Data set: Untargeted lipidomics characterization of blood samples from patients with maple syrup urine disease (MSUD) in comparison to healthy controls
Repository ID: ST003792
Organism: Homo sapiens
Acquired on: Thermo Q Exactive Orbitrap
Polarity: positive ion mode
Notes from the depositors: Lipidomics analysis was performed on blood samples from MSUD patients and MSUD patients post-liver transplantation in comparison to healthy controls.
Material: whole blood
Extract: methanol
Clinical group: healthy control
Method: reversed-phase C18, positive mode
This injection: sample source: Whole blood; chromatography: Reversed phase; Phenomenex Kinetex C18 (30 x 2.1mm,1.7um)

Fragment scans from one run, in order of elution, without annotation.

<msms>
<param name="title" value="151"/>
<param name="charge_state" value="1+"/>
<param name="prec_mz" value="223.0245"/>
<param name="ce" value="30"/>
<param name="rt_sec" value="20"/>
<mzs>77.0299 81.0970 85.0295 140.9365 223.0245</mzs>
<intensities>20 21 25 100 75</intensities>
</msms>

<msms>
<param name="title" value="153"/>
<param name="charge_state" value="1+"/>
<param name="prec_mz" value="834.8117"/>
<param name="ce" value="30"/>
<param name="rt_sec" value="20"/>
<mzs>112.8962 114.8935 136.9403 178.8733 218.9445 294.8763</mzs>
<intensities>67 74 100 23 30 57</intensities>
</msms>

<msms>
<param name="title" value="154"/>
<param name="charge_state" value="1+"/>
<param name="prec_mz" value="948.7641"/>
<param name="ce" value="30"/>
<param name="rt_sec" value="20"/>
<mzs>75.9054 112.8959 114.8938 136.9401 138.9373 150.9165 176.8760 218.9434 234.9187 294.8742 328.2399 485.5182 868.0049</mzs>
<intensities>32 100 63 99 36 32 45 47 49 55 39 39 45</intensities>
</msms>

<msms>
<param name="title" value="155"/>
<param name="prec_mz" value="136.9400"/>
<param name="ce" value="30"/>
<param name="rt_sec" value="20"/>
<mzs>50.2250 67.1909 78.4855 80.0950 85.2569</mzs>
<intensities>80 83 99 92 100</intensities>
</msms>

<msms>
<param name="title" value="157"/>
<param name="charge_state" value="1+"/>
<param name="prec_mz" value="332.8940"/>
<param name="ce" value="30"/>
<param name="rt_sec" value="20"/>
<mzs>136.9403</mzs>
<intensities>100</intensities>
</msms>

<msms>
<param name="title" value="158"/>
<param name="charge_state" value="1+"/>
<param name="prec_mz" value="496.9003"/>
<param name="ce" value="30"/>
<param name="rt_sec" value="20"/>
<mzs>136.9403 218.9434 234.9172</mzs>
<intensities>100 17 7</intensities>
</msms>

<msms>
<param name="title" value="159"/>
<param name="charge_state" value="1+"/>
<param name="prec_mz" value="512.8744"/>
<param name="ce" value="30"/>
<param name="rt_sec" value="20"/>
<mzs>136.9402 218.9435 234.9172</mzs>
<intensities>100 12 16</intensities>
</msms>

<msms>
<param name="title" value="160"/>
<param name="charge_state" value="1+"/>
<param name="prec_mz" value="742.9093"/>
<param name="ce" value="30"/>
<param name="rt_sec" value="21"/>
<mzs>112.8962 136.9404 176.8751 182.7990 202.9693 218.9437 234.1474 234.9171 284.9727 300.9467 316.9194 516.5388 736.1140</mzs>
<intensities>10 100 6 6 15 45 6 11 9 28 8 6 7</intensities>
</msms>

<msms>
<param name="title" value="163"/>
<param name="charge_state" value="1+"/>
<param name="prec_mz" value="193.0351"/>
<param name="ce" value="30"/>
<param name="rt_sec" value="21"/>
<mzs>84.0141 94.9304 171.0692 193.0340</mzs>
<intensities>8 100 9 23</intensities>
</msms>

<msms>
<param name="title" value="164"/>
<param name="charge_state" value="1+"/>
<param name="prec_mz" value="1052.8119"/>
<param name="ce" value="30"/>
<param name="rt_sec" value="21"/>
<mzs>126.8635 136.9401 218.9437 234.9166 300.9459 316.9206 821.1418 859.7084</mzs>
<intensities>24 100 37 53 34 73 30 29</intensities>
</msms>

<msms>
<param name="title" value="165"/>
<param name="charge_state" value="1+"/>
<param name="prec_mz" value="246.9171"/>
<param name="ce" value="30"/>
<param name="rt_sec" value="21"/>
<mzs>90.0673 104.9928 113.1199 205.1217</mzs>
<intensities>44 100 38 44</intensities>
</msms>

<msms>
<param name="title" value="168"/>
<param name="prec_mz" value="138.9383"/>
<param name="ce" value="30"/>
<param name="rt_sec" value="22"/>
<mzs>52.9283 62.0296 83.0611 121.1020</mzs>
<intensities>68 86 100 95</intensities>
</msms>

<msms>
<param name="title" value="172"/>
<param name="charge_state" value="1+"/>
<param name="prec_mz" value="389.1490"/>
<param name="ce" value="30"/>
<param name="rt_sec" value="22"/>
<mzs>129.0551 201.0468 209.0095 389.1492</mzs>
<intensities>73 100 91 68</intensities>
</msms>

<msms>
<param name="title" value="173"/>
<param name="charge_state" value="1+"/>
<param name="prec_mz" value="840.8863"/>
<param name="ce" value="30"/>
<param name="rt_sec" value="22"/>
<mzs>86.0979 136.9404 191.1179 218.9433 300.9460 350.3506 640.7419 689.3981</mzs>
<intensities>19 100 21 78 71 26 31 26</intensities>
</msms>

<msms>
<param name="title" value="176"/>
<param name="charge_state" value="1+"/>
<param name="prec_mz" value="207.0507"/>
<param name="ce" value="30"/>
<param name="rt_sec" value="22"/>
<mzs>60.5183 67.8651 91.5506 91.5569 106.8176 140.5095 143.0369 149.2546 180.6854 187.5034 207.0507</mzs>
<intensities>23 22 100 82 29 29 47 27 30 28 86</intensities>
</msms>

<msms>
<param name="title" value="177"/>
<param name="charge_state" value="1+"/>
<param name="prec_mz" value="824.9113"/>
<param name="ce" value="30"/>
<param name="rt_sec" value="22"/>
<mzs>136.9407 183.0264 218.9439 234.9152 385.9483 602.8597</mzs>
<intensities>100 25 44 37 29 30</intensities>
</msms>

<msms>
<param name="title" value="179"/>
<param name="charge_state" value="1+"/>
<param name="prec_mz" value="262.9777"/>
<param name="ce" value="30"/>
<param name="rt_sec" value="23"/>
<mzs>98.9196 99.9262 107.0424 119.0196 161.0663 180.9043</mzs>
<intensities>84 29 31 45 86 100</intensities>
</msms>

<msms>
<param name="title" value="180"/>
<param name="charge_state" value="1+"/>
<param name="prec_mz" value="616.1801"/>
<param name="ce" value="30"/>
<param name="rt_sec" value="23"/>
<mzs>55.0659 65.9352 106.1066 145.1033 146.9262 479.6530 616.1813</mzs>
<intensities>41 38 44 46 42 51 100</intensities>
</msms>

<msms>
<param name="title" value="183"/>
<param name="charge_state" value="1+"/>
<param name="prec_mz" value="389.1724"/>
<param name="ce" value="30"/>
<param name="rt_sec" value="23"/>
<mzs>78.9342 80.0176 102.8948 147.9173 209.0092 219.2245 340.3371</mzs>
<intensities>47 44 51 57 100 54 57</intensities>
</msms>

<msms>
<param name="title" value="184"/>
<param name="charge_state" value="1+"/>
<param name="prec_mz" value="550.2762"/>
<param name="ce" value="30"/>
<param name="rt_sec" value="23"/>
<mzs>63.9602 69.9199 104.1076 180.9084 184.0733 520.1700 528.7769</mzs>
<intensities>40 47 94 49 100 63 51</intensities>
</msms>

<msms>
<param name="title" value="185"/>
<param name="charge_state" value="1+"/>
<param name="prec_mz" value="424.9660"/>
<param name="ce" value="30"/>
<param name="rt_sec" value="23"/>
<mzs>53.6503 53.8061 62.8279 70.1142 91.5534 110.6838 130.3463 198.6209 212.9576 219.8075</mzs>
<intensities>34 34 35 37 100 43 41 56 54 46</intensities>
</msms>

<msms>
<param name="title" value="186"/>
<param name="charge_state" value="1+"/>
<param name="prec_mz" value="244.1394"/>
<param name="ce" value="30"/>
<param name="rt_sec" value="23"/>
<mzs>101.0090 119.0193 120.9672 137.0300 142.0349 160.0459 161.0661 179.0624 179.0766 198.0459</mzs>
<intensities>24 100 12 44 65 21 74 8 62 10</intensities>
</msms>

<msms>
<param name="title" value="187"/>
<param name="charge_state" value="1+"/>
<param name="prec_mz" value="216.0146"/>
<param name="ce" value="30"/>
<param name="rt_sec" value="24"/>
<mzs>50.9961 51.9548 62.0192 108.0209 152.1731 161.9730 216.0149</mzs>
<intensities>50 56 62 62 67 70 100</intensities>
</msms>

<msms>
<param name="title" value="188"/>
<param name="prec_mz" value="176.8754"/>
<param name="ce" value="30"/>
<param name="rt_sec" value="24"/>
<mzs>53.9962 94.9302 176.8754</mzs>
<intensities>1 6 100</intensities>
</msms>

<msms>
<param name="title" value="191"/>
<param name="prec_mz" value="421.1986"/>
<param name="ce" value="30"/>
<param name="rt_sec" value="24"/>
<mzs>52.5099 55.7862 91.5509 91.5566 103.7474 108.3736 121.5465 188.0279 309.1040 421.1999</mzs>
<intensities>35 28 42 41 39 34 41 39 45 100</intensities>
</msms>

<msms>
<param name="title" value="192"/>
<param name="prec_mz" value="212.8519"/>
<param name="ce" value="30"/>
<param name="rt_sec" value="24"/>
<mzs>51.5847 63.2419 71.4179 76.1855 93.6361 93.8245 100.6003 109.1568 114.8937 143.8001 184.5337 212.8523</mzs>
<intensities>3 3 3 4 3 4 3 3 7 3 3 100</intensities>
</msms>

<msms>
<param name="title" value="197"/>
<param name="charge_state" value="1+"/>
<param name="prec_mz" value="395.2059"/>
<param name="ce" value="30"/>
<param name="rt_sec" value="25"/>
<mzs>52.0004 52.3984 59.4277 60.4885 69.1995 91.5540 157.6870 338.6092 351.7643 395.2058</mzs>
<intensities>26 23 22 22 24 100 24 27 32 39</intensities>
</msms>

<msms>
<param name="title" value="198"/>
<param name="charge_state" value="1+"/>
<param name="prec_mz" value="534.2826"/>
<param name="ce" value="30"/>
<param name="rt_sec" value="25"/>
<mzs>61.0853 65.0026 95.9863 99.0443 107.0484 139.0322 159.1260 184.0732 224.9559 330.8337 330.8734 530.6243</mzs>
<intensities>50 50 57 62 53 62 56 100 58 62 55 77</intensities>
</msms>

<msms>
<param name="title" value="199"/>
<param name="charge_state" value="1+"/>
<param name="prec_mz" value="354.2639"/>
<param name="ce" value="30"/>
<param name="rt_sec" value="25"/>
<mzs>62.3284 78.1710 79.7152 87.3124 91.3237 91.5553 95.6904 109.7186 129.6057 169.6503 215.2169</mzs>
<intensities>72 73 78 73 87 77 71 100 82 97 84</intensities>
</msms>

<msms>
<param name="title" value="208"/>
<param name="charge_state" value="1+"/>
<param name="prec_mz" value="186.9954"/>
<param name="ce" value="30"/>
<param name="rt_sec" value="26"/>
<mzs>51.9554 88.0223 104.9930 142.9336 160.1276</mzs>
<intensities>7 42 100 9 9</intensities>
</msms>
